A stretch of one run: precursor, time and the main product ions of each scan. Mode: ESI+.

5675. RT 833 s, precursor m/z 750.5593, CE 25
{"peak_list": [[88.1127, 100], [673.8878, 7], [216.9219, 6], [173.1226, 6], [584.8490, 5], [381.9592, 5], [353.0922, 5], [717.0804, 5], [476.8005, 5], [340.9919, 5], [398.9987, 5], [257.0498, 5]]}

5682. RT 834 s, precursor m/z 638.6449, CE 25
{"peak_list": [[620.6337, 100], [284.2953, 28], [266.2834, 17], [270.2785, 9], [638.6423, 8], [354.3739, 7], [234.2109, 6], [298.3136, 6], [85.9991, 5]]}

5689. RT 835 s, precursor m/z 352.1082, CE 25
{"peak_list": [[102.1283, 100], [288.8361, 5], [196.0477, 5]]}

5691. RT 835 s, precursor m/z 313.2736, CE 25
{"peak_list": [[313.2729, 100], [95.0862, 73], [271.2275, 59], [85.1017, 53], [77.9893, 37]]}

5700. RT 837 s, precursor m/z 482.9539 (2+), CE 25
{"peak_list": [[825.7629, 100], [140.1435, 76], [482.9541, 42], [97.4840, 37], [826.7650, 26], [283.1746, 10], [133.0865, 10], [89.0603, 10], [288.9225, 8], [159.8800, 7], [302.0114, 7], [336.0201, 6], [131.6265, 6], [148.9633, 6], [83.3267, 6], [156.9496, 6], [165.0532, 6], [159.2529, 6], [87.5166, 6], [125.0742, 6], [140.5945, 6], [77.4991, 6]]}

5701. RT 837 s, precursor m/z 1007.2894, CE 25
{"peak_list": [[917.9368, 100], [220.7515, 88], [609.1529, 86], [366.9741, 82], [242.8026, 80], [97.9683, 77]]}

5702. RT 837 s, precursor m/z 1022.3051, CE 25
{"peak_list": [[487.9217, 100], [286.0797, 91], [99.9284, 90], [83.9629, 90]]}

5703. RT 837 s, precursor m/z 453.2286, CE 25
{"peak_list": [[102.1283, 100], [97.4847, 8], [97.4782, 4], [440.6071, 3], [106.0871, 3], [231.0490, 2], [146.4056, 2]]}

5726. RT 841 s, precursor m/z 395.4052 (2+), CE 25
{"peak_list": [[395.4055, 100], [386.8923, 84], [387.3935, 24], [337.8494, 12], [732.7421, 7], [358.3628, 6], [522.5941, 5], [248.3847, 4], [513.1242, 4], [350.2130, 4], [118.0685, 3], [88.5684, 3], [98.8486, 3], [132.2686, 3], [172.3124, 3], [82.9827, 3]]}

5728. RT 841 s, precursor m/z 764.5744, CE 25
{"peak_list": [[102.1283, 100], [561.1015, 2], [469.2335, 2], [567.8599, 2], [225.1908, 2], [83.0393, 2], [391.4366, 2], [113.9917, 2], [202.1858, 2], [320.1705, 2], [214.0507, 2]]}

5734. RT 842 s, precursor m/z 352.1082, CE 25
{"peak_list": [[102.1282, 100], [102.0371, 3], [179.1074, 3]]}

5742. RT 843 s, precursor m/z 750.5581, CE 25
{"peak_list": [[88.1127, 100], [580.5099, 6], [580.4335, 5], [125.9659, 4], [297.8893, 4], [149.0635, 4], [122.0374, 4], [212.9659, 4], [203.8122, 3], [144.0912, 3], [410.1642, 3]]}

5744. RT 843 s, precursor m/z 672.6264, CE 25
{"peak_list": [[672.6268, 100], [672.8647, 1], [672.3900, 1], [672.4370, 1], [672.8171, 1]]}

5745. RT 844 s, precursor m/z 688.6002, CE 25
{"peak_list": [[688.5987, 100], [230.0485, 39], [133.0865, 31], [563.8232, 25]]}

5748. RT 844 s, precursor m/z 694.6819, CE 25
{"peak_list": [[264.2686, 100], [632.6354, 35], [282.2789, 15], [252.2678, 8], [614.6219, 6], [210.9514, 5], [676.2382, 4], [162.9986, 4]]}

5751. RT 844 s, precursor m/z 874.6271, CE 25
{"peak_list": [[874.6262, 100], [184.0735, 18], [506.2626, 7], [167.9798, 7], [441.2369, 7], [831.5823, 4], [185.0772, 4], [185.9913, 3], [592.3734, 3], [413.3388, 2], [463.2152, 2], [689.6400, 2], [527.3481, 2], [327.2258, 2], [621.0233, 2], [186.0777, 1], [123.1244, 1], [554.1141, 1], [512.9491, 1], [79.9746, 1], [762.4103, 1], [513.9774, 1], [801.5052, 1], [97.0266, 1]]}

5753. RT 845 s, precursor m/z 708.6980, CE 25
{"peak_list": [[580.4393, 100], [551.3250, 63], [495.2666, 54], [580.5214, 45], [90.9724, 43], [93.9504, 39]]}

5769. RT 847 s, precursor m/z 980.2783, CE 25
{"peak_list": [[299.0621, 100], [359.0288, 77], [239.0950, 70], [355.0717, 44], [225.0430, 41], [167.0549, 37], [429.0883, 29], [91.0582, 24], [415.0341, 21], [221.0851, 16], [285.0092, 14], [281.0510, 13], [149.0449, 12], [358.9865, 10], [678.7016, 9], [344.9768, 9], [855.7932, 9], [562.0999, 9], [264.9469, 8], [154.1259, 7]]}

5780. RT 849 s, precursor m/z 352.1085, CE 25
{"peak_list": [[102.1283, 100], [204.0685, 2], [175.0783, 2]]}

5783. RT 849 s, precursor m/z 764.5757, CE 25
{"peak_list": [[102.1282, 100], [572.6638, 3], [755.0920, 3], [196.1665, 2]]}

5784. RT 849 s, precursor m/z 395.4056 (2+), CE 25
{"peak_list": [[386.8924, 100], [395.4056, 97], [387.3923, 24], [337.8507, 9], [97.4854, 9], [97.4795, 7], [131.3766, 5], [732.7543, 4], [260.1342, 4], [115.9591, 4], [258.0474, 4], [446.1180, 4], [86.7228, 4], [162.0320, 4], [267.7082, 4], [99.2159, 4], [110.8754, 4], [119.0525, 4]]}

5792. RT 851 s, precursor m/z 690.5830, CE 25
{"peak_list": [[592.5263, 100], [81.0705, 85], [95.0861, 71], [177.0911, 66], [570.5508, 61], [153.0909, 54], [191.1068, 45], [271.0339, 41], [362.9851, 41], [546.3182, 38], [133.0803, 37], [130.1095, 36]]}

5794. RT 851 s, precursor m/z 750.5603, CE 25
{"peak_list": [[88.1127, 100], [216.9236, 6], [230.0064, 5], [404.6721, 5], [424.1610, 5], [413.7011, 4], [296.1219, 4], [209.9585, 4], [84.9938, 4]]}

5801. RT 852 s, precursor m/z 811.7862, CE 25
{"peak_list": [[811.7835, 100], [213.8996, 3], [250.9288, 3], [472.2286, 3], [171.8820, 3]]}

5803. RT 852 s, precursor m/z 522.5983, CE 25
{"peak_list": [[522.6006, 100], [97.4860, 9], [97.4795, 9], [281.1037, 5], [151.7600, 4], [119.1534, 4], [89.5322, 4]]}

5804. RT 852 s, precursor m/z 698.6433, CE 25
{"peak_list": [[698.6422, 100], [536.4506, 6], [694.8618, 6], [283.1616, 6], [82.0598, 6], [180.7957, 6]]}

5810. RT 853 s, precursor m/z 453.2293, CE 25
{"peak_list": [[102.1283, 100], [314.8884, 1], [438.5327, 1], [140.1426, 1], [192.0244, 1], [152.0171, 1]]}

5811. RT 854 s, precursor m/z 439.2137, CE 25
{"peak_list": [[102.1282, 100], [88.1128, 48], [75.9345, 5]]}

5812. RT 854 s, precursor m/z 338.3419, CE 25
{"peak_list": [[88.1127, 100], [338.3412, 68], [303.3068, 25], [97.1018, 22], [321.3147, 21], [83.0863, 17], [111.1171, 15], [81.0704, 14], [135.1170, 10], [100.0759, 10], [95.0857, 9], [121.1017, 8], [123.1165, 8], [85.1018, 7], [205.1978, 7], [303.7301, 7], [130.0160, 5], [149.1325, 5], [303.3370, 5], [218.9420, 5]]}

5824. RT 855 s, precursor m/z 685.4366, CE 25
{"peak_list": [[685.4346, 100], [570.5468, 11], [359.0269, 4], [402.7419, 3], [215.1599, 3], [107.9546, 3], [114.9896, 3], [97.9525, 3]]}

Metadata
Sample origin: Homo sapiens
MS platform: Thermo Q Exactive Orbitrap
Sample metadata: blank or medium control
Run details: material: renal cancer cells; method: positive ion mode; extract: methanol-chloroform lipid extraction; strain: RCC4; medium: DMEM with 10% fetal bovine serum; genotype: control shRNA (shNC)
Dataset: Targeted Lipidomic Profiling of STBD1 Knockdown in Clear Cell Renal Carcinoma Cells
